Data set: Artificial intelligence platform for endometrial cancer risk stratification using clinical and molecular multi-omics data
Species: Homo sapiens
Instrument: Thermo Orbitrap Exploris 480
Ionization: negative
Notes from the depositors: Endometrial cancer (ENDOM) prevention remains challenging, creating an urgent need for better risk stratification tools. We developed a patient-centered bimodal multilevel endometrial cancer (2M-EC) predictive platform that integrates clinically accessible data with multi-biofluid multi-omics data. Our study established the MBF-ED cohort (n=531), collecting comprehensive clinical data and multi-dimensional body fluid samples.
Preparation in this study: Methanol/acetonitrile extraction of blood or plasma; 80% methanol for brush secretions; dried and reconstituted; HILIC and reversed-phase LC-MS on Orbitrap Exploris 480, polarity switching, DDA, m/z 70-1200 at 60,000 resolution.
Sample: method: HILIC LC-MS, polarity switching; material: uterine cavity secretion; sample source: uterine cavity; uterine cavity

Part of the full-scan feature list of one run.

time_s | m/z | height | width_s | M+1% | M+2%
197 | 135.045 | 1.2e6 | 9 | - | -
197 | 241.006 | 5.3e5 | 6 | - | -
197 | 118.970 | 2.9e5 | 22 | - | -
197 | 290.104 | 2.8e5 | 6 | - | -
197 | 138.020 | 2.8e5 | 13 | - | -
198 | 253.093 | 1.5e6 | 9 | - | -
198 | 238.988 | 1.2e6 | 7 | - | -
198 | 183.025 | 1.1e6 | 7 | - | -
198 | 235.082 | 4.4e5 | 11 | - | -
198 | 713.560 | 3.3e5 | 4 | - | -
198 | 240.985 | 3.2e5 | 5 | - | -
198 | 174.023 | 3.1e5 | 7 | - | -
198 | 111.009 | 3.0e5 | 20 | - | -
198 | 203.033 | 3.0e5 | 9 | - | -
198 | 284.125 | 2.7e5 | 5 | - | -
198 | 259.059 | 2.6e5 | 10 | - | -
198 | 258.089 | 2.5e5 | 5 | - | -
199 | 71.014 | 1.8e6 | 23 | - | -
199 | 771.511 | 3.4e5 | 5 | 73 | -
199 | 231.982 | 2.9e5 | 6 | - | -
199 | 250.109 | 2.8e5 | 6 | - | -
199 | 254.623 | 3.5e6 | 5 | 29 | -
199 | 510.253 | 3.3e6 | 5 | 36 | -
200 | 124.007 | 3.4e6 | 6 | - | -
200 | 164.058 | 1.2e6 | 8 | - | -
200 | 182.032 | 1.0e6 | 7 | - | -
200 | 193.072 | 8.7e5 | 9 | - | -
200 | 737.537 | 8.1e5 | 4 | 35 | -
200 | 215.094 | 7.0e5 | 7 | - | -
200 | 100.934 | 6.0e5 | 28 | - | -
200 | 275.104 | 5.3e5 | 10 | - | -
200 | 532.236 | 4.1e5 | 4 | - | -
200 | 256.133 | 3.0e5 | 5 | - | -
200 | 513.272 | 3.0e5 | 6 | - | -
200 | 167.035 | 2.8e5 | 3 | - | -
200 | 556.372 | 2.6e5 | 4 | - | -
200 | 534.251 | 2.5e5 | 6 | - | -
201 | 685.529 | 2.6e6 | 4 | 36 | -
201 | 687.544 | 1.8e6 | 5 | 41 | 14
201 | 449.255 | 1.4e6 | 6 | 30 | -
201 | 735.521 | 1.2e6 | 4 | - | -
201 | 211.026 | 1.1e6 | 7 | - | -
201 | 759.566 | 9.7e5 | 4 | 44 | -
201 | 761.581 | 7.0e5 | 4 | 50 | -
201 | 100.040 | 6.2e5 | 13 | - | -
201 | 95.952 | 6.1e5 | 28 | - | -
201 | 258.100 | 5.2e5 | 6 | - | -
201 | 365.122 | 4.3e5 | 34 | - | -
201 | 130.023 | 3.1e5 | 10 | - | -
201 | 329.039 | 3.0e5 | 13 | - | -
201 | 233.067 | 2.7e5 | 11 | - | -
201 | 279.096 | 5.8e5 | 6 | - | -
201 | 460.283 | 2.9e5 | 9 | - | -
201 | 374.176 | 2.7e5 | 10 | - | -
201 | 337.237 | 2.4e5 | 9 | - | -
202 | 115.004 | 3.4e6 | 14 | - | -
202 | 659.514 | 1.0e6 | 3 | 35 | -
202 | 326.198 | 7.8e5 | 17 | - | -
202 | 274.081 | 6.0e5 | 7 | - | -
202 | 253.217 | 5.9e5 | 7 | - | -
202 | 908.568 | 5.4e5 | 4 | - | -
202 | 296.008 | 4.8e5 | 9 | - | -
202 | 795.639 | 3.8e5 | 5 | - | -
202 | 243.172 | 3.7e5 | 9 | - | -
202 | 183.078 | 3.6e5 | 23 | - | -
202 | 216.041 | 3.5e5 | 7 | - | -
202 | 329.124 | 3.5e5 | 4 | - | -
202 | 534.357 | 3.1e5 | 7 | - | -
202 | 259.013 | 2.4e5 | 4 | - | -
203 | 178.051 | 3.8e6 | 7 | - | -
203 | 305.055 | 3.6e6 | 7 | 14 | 31
203 | 558.335 | 2.5e6 | 9 | 31 | 34
203 | 224.068 | 2.0e6 | 34 | 12 | -
203 | 258.055 | 2.0e6 | 25 | - | -
203 | 137.036 | 1.3e6 | 9 | - | -
203 | 288.620 | 1.3e6 | 6 | 32 | -
203 | 193.002 | 9.1e5 | 20 | - | -
203 | 173.046 | 8.2e5 | 6 | - | -
203 | 494.242 | 6.6e5 | 9 | - | -
203 | 131.010 | 6.6e5 | 7 | - | -
203 | 184.098 | 6.6e5 | 7 | - | -
203 | 578.303 | 5.9e5 | 9 | - | -
203 | 365.015 | 3.6e5 | 14 | - | -
203 | 815.536 | 3.6e5 | 4 | - | -
203 | 213.023 | 3.5e5 | 5 | - | -
203 | 420.164 | 3.1e5 | 5 | - | -
203 | 188.969 | 2.8e5 | 7 | - | -
203 | 496.240 | 2.5e5 | 6 | - | -
203 | 532.341 | 2.4e5 | 10 | - | -
203 | 99.009 | 1.7e6 | 26 | - | -
203 | 117.019 | 1.5e6 | 17 | - | -
203 | 235.070 | 1.2e6 | 7 | - | -
203 | 294.050 | 9.9e5 | 17 | - | -
203 | 166.994 | 8.4e5 | 45 | - | -
203 | 119.017 | 5.6e5 | 20 | - | -
203 | 115.921 | 4.6e5 | 24 | - | -
203 | 134.061 | 4.0e5 | 8 | - | -
203 | 254.034 | 3.5e5 | 7 | - | -
203 | 150.056 | 3.2e5 | 7 | - | -
203 | 314.019 | 3.1e5 | 6 | - | -
203 | 676.430 | 2.5e5 | 4 | - | -
204 | 231.077 | 1.6e6 | 9 | - | -
204 | 155.983 | 7.4e5 | 20 | - | -
204 | 257.043 | 6.2e5 | 13 | - | -
204 | 197.943 | 4.0e5 | 6 | - | -
204 | 97.041 | 3.1e5 | 35 | - | -
204 | 190.018 | 2.9e5 | 8 | - | -
204 | 830.496 | 2.7e5 | 4 | - | -
204 | 127.051 | 2.6e5 | 35 | - | -
204 | 166.062 | 2.6e5 | 38 | - | -
205 | 883.534 | 3.7e6 | 5 | 45 | -
205 | 909.551 | 9.6e5 | 5 | - | -
205 | 141.980 | 6.9e5 | 7 | - | -
205 | 98.396 | 5.6e5 | 5 | - | -
205 | 148.040 | 5.0e5 | 34 | - | -
205 | 926.575 | 4.3e5 | 4 | - | -
205 | 944.512 | 3.2e5 | 4 | - | -
205 | 881.518 | 1.1e6 | 5 | - | -
205 | 232.082 | 5.5e5 | 5 | - | -
205 | 112.004 | 3.9e5 | 34 | - | -
205 | 341.245 | 3.7e5 | 9 | - | -
205 | 214.109 | 3.3e5 | 29 | - | -
205 | 150.023 | 3.0e5 | 4 | - | -
205 | 561.334 | 2.8e5 | 9 | - | -
205 | 242.044 | 2.7e5 | 9 | - | -
206 | 556.319 | 1.4e6 | 9 | - | -
206 | 227.067 | 8.5e5 | 26 | - | -
206 | 227.202 | 8.1e5 | 7 | - | -
206 | 713.560 | 7.9e5 | 5 | - | -
206 | 556.373 | 7.3e5 | 5 | - | -
206 | 266.024 | 6.6e5 | 6 | - | -
206 | 787.596 | 5.4e5 | 5 | - | -
206 | 924.560 | 4.0e5 | 5 | - | -
206 | 900.560 | 3.7e5 | 5 | - | -
206 | 200.129 | 3.5e5 | 7 | - | -
206 | 165.077 | 3.4e5 | 7 | - | -
206 | 928.590 | 3.2e5 | 7 | - | -
206 | 514.307 | 2.8e5 | 3 | - | -
206 | 94.030 | 2.8e5 | 19 | - | -
206 | 233.997 | 2.7e5 | 3 | - | -
206 | 225.186 | 2.7e5 | 4 | - | -
206 | 220.147 | 2.4e5 | 13 | - | -
207 | 180.034 | 1.6e6 | 5 | - | -
207 | 261.055 | 1.5e6 | 23 | - | -
207 | 204.034 | 8.1e5 | 6 | - | -
207 | 158.028 | 6.7e5 | 7 | - | -
207 | 463.237 | 5.0e5 | 5 | - | -
207 | 321.136 | 5.0e5 | 7 | - | -
207 | 310.116 | 4.6e5 | 8 | - | -
207 | 98.021 | 4.4e5 | 30 | - | -
207 | 95.935 | 3.6e5 | 6 | - | -
207 | 763.551 | 3.4e5 | 4 | - | -
207 | 178.035 | 3.3e5 | 3 | - | -
207 | 224.962 | 2.7e5 | 5 | - | -
207 | 157.980 | 2.7e5 | 19 | - | -
207 | 100.029 | 2.7e5 | 31 | - | -
207 | 84.046 | 2.6e5 | 6 | - | -
207 | 99.022 | 2.5e5 | 28 | - | -
207 | 286.050 | 2.4e5 | 23 | - | -
207 | 255.631 | 2.5e6 | 5 | 38 | -
207 | 512.269 | 1.9e6 | 5 | 34 | -
207 | 128.018 | 1.2e6 | 6 | - | -
207 | 113.024 | 1.0e6 | 34 | - | -
207 | 72.009 | 8.8e5 | 43 | - | -
207 | 534.251 | 4.8e5 | 6 | - | -
207 | 209.064 | 3.2e5 | 5 | - | -
207 | 143.071 | 2.8e5 | 19 | - | -
208 | 687.544 | 3.5e6 | 5 | 47 | 12
208 | 759.566 | 2.5e6 | 5 | 53 | -
208 | 761.581 | 2.3e6 | 5 | 44 | 16
208 | 735.521 | 1.4e6 | 5 | 48 | -
208 | 259.040 | 4.2e5 | 21 | - | -
208 | 258.073 | 4.1e5 | 16 | - | -
208 | 522.274 | 3.0e5 | 5 | - | -
209 | 737.538 | 1.0e6 | 5 | 47 | 47
209 | 86.025 | 8.8e5 | 27 | - | -
209 | 554.303 | 8.5e5 | 7 | - | -
209 | 333.113 | 7.9e5 | 6 | - | -
209 | 158.061 | 7.0e5 | 27 | - | -
209 | 377.041 | 5.9e5 | 7 | - | -
209 | 98.028 | 5.7e5 | 9 | - | -
209 | 195.811 | 5.5e5 | 5 | - | -
209 | 172.098 | 5.4e5 | 8 | - | -
209 | 841.575 | 2.6e5 | 5 | - | -
209 | 798.576 | 2.5e5 | 3 | - | -
209 | 80.965 | 1.3e6 | 7 | - | -
209 | 180.028 | 1.1e6 | 25 | - | -
209 | 142.020 | 4.1e5 | 38 | - | -
209 | 328.224 | 3.6e5 | 8 | - | -
209 | 600.390 | 3.2e5 | 5 | - | -
210 | 530.302 | 3.5e6 | 11 | 30 | 36
210 | 261.074 | 1.9e6 | 7 | 12 | -
210 | 231.992 | 1.5e6 | 6 | - | -
210 | 659.513 | 1.4e6 | 5 | 39 | -
210 | 854.497 | 1.0e6 | 5 | 45 | -
210 | 354.204 | 1.0e6 | 7 | - | -
210 | 733.550 | 9.3e5 | 5 | 37 | -
210 | 197.808 | 7.1e5 | 4 | - | -
210 | 277.048 | 5.5e5 | 11 | - | -
210 | 217.085 | 5.2e5 | 7 | - | -
210 | 328.162 | 4.9e5 | 7 | - | -
210 | 673.529 | 2.7e5 | 5 | - | -
210 | 319.033 | 2.7e5 | 9 | - | -
210 | 130.015 | 2.6e5 | 10 | - | -
210 | 805.503 | 2.5e5 | 4 | - | -
210 | 151.113 | 2.4e5 | 9 | - | -
210 | 816.576 | 2.4e5 | 35 | - | -
211 | 369.156 | 2.2e6 | 7 | 24 | -
211 | 109.041 | 1.7e6 | 36 | - | -
211 | 95.025 | 1.1e6 | 44 | - | -
211 | 492.346 | 9.4e5 | 6 | 31 | -
211 | 156.991 | 8.7e5 | 37 | - | -
211 | 552.309 | 6.4e5 | 4 | - | -
211 | 106.041 | 5.1e5 | 32 | - | -
211 | 113.036 | 4.2e5 | 34 | - | -
211 | 485.092 | 4.0e5 | 28 | - | -
211 | 731.535 | 3.9e5 | 3 | - | -
211 | 709.506 | 3.7e5 | 3 | - | -
211 | 457.250 | 3.7e5 | 3 | - | -
211 | 518.362 | 3.3e5 | 4 | - | -
211 | 81.046 | 2.5e5 | 21 | - | -
211 | 909.550 | 2.2e6 | 5 | 59 | -
211 | 943.507 | 8.1e5 | 5 | 50 | 54
211 | 830.497 | 6.1e5 | 5 | 61 | -
211 | 199.170 | 5.7e5 | 15 | - | -
211 | 164.072 | 5.1e5 | 11 | - | -
211 | 293.066 | 5.0e5 | 7 | - | -
211 | 297.051 | 4.7e5 | 8 | - | -
211 | 87.045 | 4.5e5 | 44 | - | -
211 | 907.533 | 4.2e5 | 3 | - | -
211 | 872.485 | 3.1e5 | 5 | - | -
211 | 381.251 | 2.8e5 | 9 | - | -
211 | 98.172 | 2.6e5 | 5 | - | -
211 | 229.041 | 2.6e5 | 5 | - | -
212 | 833.517 | 2.2e6 | 5 | - | -
212 | 832.512 | 2.1e6 | 6 | - | -
212 | 808.513 | 2.0e6 | 7 | 47 | -
212 | 881.518 | 2.0e6 | 5 | 56 | -
212 | 602.346 | 1.9e6 | 4 | - | -
212 | 98.396 | 1.4e6 | 6 | - | -
212 | 911.563 | 1.3e6 | 6 | 43 | -
212 | 856.509 | 1.2e6 | 6 | - | -
212 | 284.268 | 9.6e5 | 33 | - | -
212 | 747.497 | 9.0e5 | 6 | 46 | -
212 | 913.578 | 7.5e5 | 5 | 43 | -
212 | 247.072 | 7.4e5 | 8 | - | -
212 | 98.507 | 6.8e5 | 5 | - | -
212 | 490.331 | 6.6e5 | 7 | - | -
212 | 180.078 | 6.5e5 | 32 | - | -
212 | 967.555 | 5.2e5 | 4 | - | -
212 | 92.727 | 4.6e5 | 5 | - | -
212 | 848.485 | 4.6e5 | 6 | - | -
212 | 354.240 | 3.7e5 | 7 | - | -
212 | 869.555 | 3.5e5 | 4 | - | -
212 | 256.117 | 3.3e5 | 8 | - | -
212 | 241.217 | 3.0e5 | 19 | - | -
212 | 872.537 | 2.9e5 | 5 | - | -
212 | 92.838 | 2.8e5 | 4 | - | -
212 | 166.014 | 2.5e5 | 26 | - | -
213 | 838.559 | 1.6e6 | 6 | 50 | 23
213 | 538.352 | 1.3e6 | 5 | 28 | -
213 | 806.498 | 8.1e5 | 6 | 73 | -
213 | 101.061 | 7.8e5 | 45 | - | -
213 | 70.030 | 7.3e5 | 5 | - | -
213 | 90.060 | 4.7e5 | 5 | - | -
213 | 142.051 | 4.1e5 | 9 | - | -
213 | 283.051 | 2.9e5 | 26 | - | -
213 | 98.036 | 2.8e5 | 8 | - | -
213 | 514.307 | 2.5e5 | 5 | - | -
213 | 723.496 | 1.3e6 | 6 | 41 | 29
213 | 585.353 | 3.2e5 | 7 | - | -
213 | 259.059 | 3.0e5 | 5 | - | -
213 | 148.044 | 2.7e5 | 4 | - | -
213 | 99.020 | 2.4e5 | 43 | - | -
214 | 74.025 | 8.5e5 | 46 | - | -
214 | 871.533 | 5.0e5 | 5 | - | -
214 | 514.183 | 3.5e5 | 5 | - | -
214 | 257.089 | 2.9e5 | 6 | - | -
215 | 812.541 | 3.3e6 | 7 | 41 | 23
215 | 128.035 | 2.1e6 | 8 | - | -
215 | 888.564 | 1.9e6 | 8 | 28 | -
215 | 99.009 | 7.3e5 | 4 | - | -
215 | 123.033 | 6.5e5 | 6 | - | -
215 | 504.284 | 5.4e5 | 5 | - | -
215 | 283.192 | 5.1e5 | 7 | - | -
215 | 429.218 | 5.0e5 | 3 | - | -
215 | 182.046 | 4.5e5 | 8 | - | -
215 | 782.498 | 4.5e5 | 11 | 69 | -
215 | 220.002 | 3.9e5 | 5 | - | -
215 | 217.966 | 3.7e5 | 13 | - | -
215 | 208.048 | 3.2e5 | 8 | - | -
215 | 95.281 | 3.0e5 | 4 | - | -
215 | 419.257 | 2.6e5 | 5 | - | -
215 | 235.182 | 2.4e5 | 25 | - | -
215 | 861.549 | 2.3e6 | 6 | 43 | 20
215 | 115.040 | 1.9e6 | 8 | - | -
215 | 786.529 | 1.7e6 | 6 | - | -
215 | 255.114 | 1.4e6 | 11 | - | -
215 | 285.207 | 1.1e6 | 9 | - | -
215 | 156.030 | 1.0e6 | 6 | - | -
215 | 204.028 | 8.4e5 | 6 | - | -
215 | 488.315 | 5.1e5 | 5 | - | -
215 | 474.076 | 4.9e5 | 14 | - | -
215 | 296.100 | 4.4e5 | 9 | - | -
215 | 520.258 | 3.4e5 | 4 | - | -
215 | 146.028 | 3.3e5 | 7 | - | -
215 | 522.274 | 3.2e5 | 4 | - | -
215 | 386.076 | 3.2e5 | 24 | - | -
215 | 453.323 | 3.2e5 | 15 | - | -
215 | 264.049 | 3.0e5 | 5 | - | -
216 | 788.545 | 2.4e6 | 7 | 55 | 11
216 | 188.056 | 6.0e5 | 6 | - | -
216 | 784.512 | 4.4e5 | 5 | - | -
216 | 212.056 | 3.6e5 | 8 | - | -
216 | 677.379 | 3.2e5 | 5 | - | -
216 | 220.101 | 3.2e5 | 6 | - | -
216 | 242.011 | 2.8e5 | 9 | - | -
216 | 505.352 | 2.6e5 | 4 | - | -
216 | 233.103 | 2.5e5 | 5 | - | -
217 | 626.346 | 8.7e5 | 5 | - | -
217 | 177.991 | 4.0e5 | 28 | - | -
217 | 180.067 | 2.7e5 | 7 | - | -
217 | 450.299 | 8.9e5 | 6 | 34 | -
217 | 552.309 | 8.4e5 | 5 | - | -
217 | 787.532 | 7.6e5 | 5 | - | -
217 | 460.283 | 4.6e5 | 6 | - | -
217 | 209.067 | 4.4e5 | 7 | - | -
217 | 534.357 | 4.2e5 | 12 | - | -
217 | 608.394 | 4.1e5 | 4 | 44 | -
217 | 140.072 | 3.5e5 | 7 | - | -
217 | 265.075 | 3.4e5 | 9 | - | -
217 | 94.030 | 2.4e5 | 5 | - | -
218 | 160.007 | 3.6e6 | 16 | 8 | -
218 | 154.051 | 2.1e6 | 11 | 8 | -
218 | 243.018 | 1.4e6 | 8 | - | -
218 | 70.030 | 1.4e6 | 10 | - | -
218 | 604.362 | 1.3e6 | 5 | 27 | -
218 | 321.136 | 1.1e6 | 5 | 25 | -
218 | 303.233 | 1.0e6 | 13 | 30 | -
218 | 361.125 | 8.7e5 | 10 | - | -
218 | 184.062 | 8.5e5 | 15 | - | -
218 | 263.097 | 8.0e5 | 11 | - | -
218 | 532.341 | 6.0e5 | 4 | 32 | -
218 | 606.378 | 5.1e5 | 5 | - | -
218 | 225.087 | 4.2e5 | 7 | - | -
218 | 166.051 | 4.2e5 | 9 | - | -
218 | 518.287 | 3.9e5 | 4 | - | -
218 | 131.035 | 3.7e5 | 33 | - | -
218 | 760.514 | 3.5e5 | 9 | - | -
218 | 131.071 | 2.5e5 | 15 | - | -
218 | 183.028 | 2.4e5 | 25 | - | -
219 | 602.347 | 3.3e6 | 5 | 36 | -
219 | 558.334 | 2.3e6 | 5 | 30 | 29
219 | 229.156 | 1.5e6 | 7 | 16 | -
219 | 124.040 | 5.7e5 | 20 | - | -
219 | 627.349 | 4.4e5 | 4 | 58 | -
219 | 102.028 | 3.6e5 | 22 | - | -
219 | 664.380 | 2.7e5 | 4 | - | -
219 | 522.356 | 2.6e5 | 4 | - | -
219 | 556.319 | 1.1e6 | 5 | - | -
219 | 110.061 | 1.0e6 | 11 | - | -
219 | 171.139 | 6.8e5 | 5 | - | -
219 | 494.242 | 5.7e5 | 5 | - | -
219 | 619.372 | 4.1e5 | 4 | - | -
219 | 360.160 | 3.5e5 | 10 | - | -
219 | 566.346 | 3.2e5 | 5 | - | -
219 | 297.244 | 3.2e5 | 28 | - | -
219 | 269.249 | 2.5e5 | 35 | - | -
219 | 196.038 | 2.4e5 | 13 | - | -
220 | 281.249 | 3.3e6 | 34 | 25 | -
220 | 443.288 | 1.1e6 | 7 | 29 | -
220 | 568.362 | 1.0e6 | 5 | 37 | -
220 | 530.325 | 9.1e5 | 5 | 43 | -
220 | 219.039 | 7.8e5 | 30 | - | -
220 | 621.388 | 7.2e5 | 5 | 49 | -
220 | 269.151 | 6.2e5 | 7 | - | -
220 | 116.018 | 6.0e5 | 15 | - | -
220 | 344.201 | 6.0e5 | 9 | - | -
220 | 437.268 | 6.0e5 | 5 | - | -
220 | 82.030 | 5.0e5 | 11 | - | -
220 | 130.087 | 4.9e5 | 9 | - | -
220 | 699.384 | 4.4e5 | 4 | - | -
220 | 399.261 | 4.2e5 | 7 | - | -
220 | 497.276 | 4.0e5 | 7 | - | -
220 | 585.353 | 3.6e5 | 4 | - | -
220 | 517.255 | 3.0e5 | 2 | - | -
220 | 536.253 | 2.7e5 | 10 | - | -
220 | 741.395 | 2.6e5 | 8 | - | -
220 | 200.093 | 2.5e5 | 16 | - | -
220 | 253.075 | 2.5e5 | 4 | - | -
221 | 142.066 | 2.4e6 | 7 | - | -
221 | 186.056 | 2.1e6 | 6 | 18 | -
221 | 423.108 | 1.9e6 | 10 | 23 | -
221 | 494.326 | 9.9e5 | 5 | 30 | -
221 | 341.245 | 7.9e5 | 7 | 21 | -
221 | 435.252 | 7.3e5 | 6 | - | -
221 | 210.017 | 6.7e5 | 13 | - | -
221 | 491.239 | 2.9e5 | 12 | - | -
221 | 617.358 | 2.4e5 | 3 | - | -
221 | 593.357 | 1.1e6 | 5 | 40 | -
